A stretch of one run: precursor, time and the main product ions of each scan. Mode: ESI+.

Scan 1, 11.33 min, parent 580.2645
Dominant (50-100%): 535.270 | Major (15-50%): 301.135,536.273,537.282 | Minor (4-15%): 209.143,434.219,434.249,507.274,517.272,538.289

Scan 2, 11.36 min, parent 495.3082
Dominant (50-100%): 155.011 | Major (15-50%): 98.984,173.021,332.144 | Minor (4-15%): 135.113,155.054,157.021,285.172,317.180,342.293

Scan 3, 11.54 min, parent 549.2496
Dominant (50-100%): 549.248 | Major (15-50%): 521.253,522.255,523.264 | Minor (4-15%): 311.191,329.199,421.243,448.222,493.256,509.257

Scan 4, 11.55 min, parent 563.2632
Dominant (50-100%): 563.266 | Minor (4-15%): 504.250,505.258 | Trace (0-4%): 145.085,154.953,163.145,293.176,444.224,501.343,503.241

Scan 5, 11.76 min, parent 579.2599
Dominant (50-100%): 535.271,536.272 | Minor (4-15%): 133.103,142.050,323.247,339.297,489.253,507.273,517.262,537.271

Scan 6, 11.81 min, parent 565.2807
Dominant (50-100%): 565.281 | Major (15-50%): 563.261 | Minor (4-15%): 299.190,504.253,505.261,507.245,508.244,523.296,535.238,537.245

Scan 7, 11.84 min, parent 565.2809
Dominant (50-100%): 565.280 | Minor (4-15%): 145.101,299.193,320.188,325.211,504.251,507.234,533.240,535.242,563.265

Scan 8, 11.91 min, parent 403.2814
Dominant (50-100%): 403.281 | Major (15-50%): 337.202 | Minor (4-15%): 151.083,165.003,173.014,178.165,224.153,252.137,317.151,337.244

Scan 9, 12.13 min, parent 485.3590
Dominant (50-100%): 485.359 | Major (15-50%): 483.351 | Minor (4-15%): 153.031,174.993,227.148,251.056,282.155,316.973,353.139,465.340

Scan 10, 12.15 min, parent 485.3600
Dominant (50-100%): 485.360 | Minor (4-15%): 96.059,181.133,187.039,279.142,297.837,327.803,378.064,483.352,483.387

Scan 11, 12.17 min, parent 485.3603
Dominant (50-100%): 485.361 | Minor (4-15%): 149.098,351.234,357.282,372.047,411.259,433.404,466.349,482.357,483.351

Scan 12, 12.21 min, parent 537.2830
Dominant (50-100%): 509.288,537.283 | Major (15-50%): 145.086,455.342,508.239,535.273,535.327 | Minor (4-15%): 145.112,256.957,456.356

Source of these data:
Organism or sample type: Homo sapiens
Acquired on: maXis
Study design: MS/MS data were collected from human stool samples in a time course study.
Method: maXis instrument, MS/MS
Material: stool
Study: Human Stool Study from Human Stool
Accession: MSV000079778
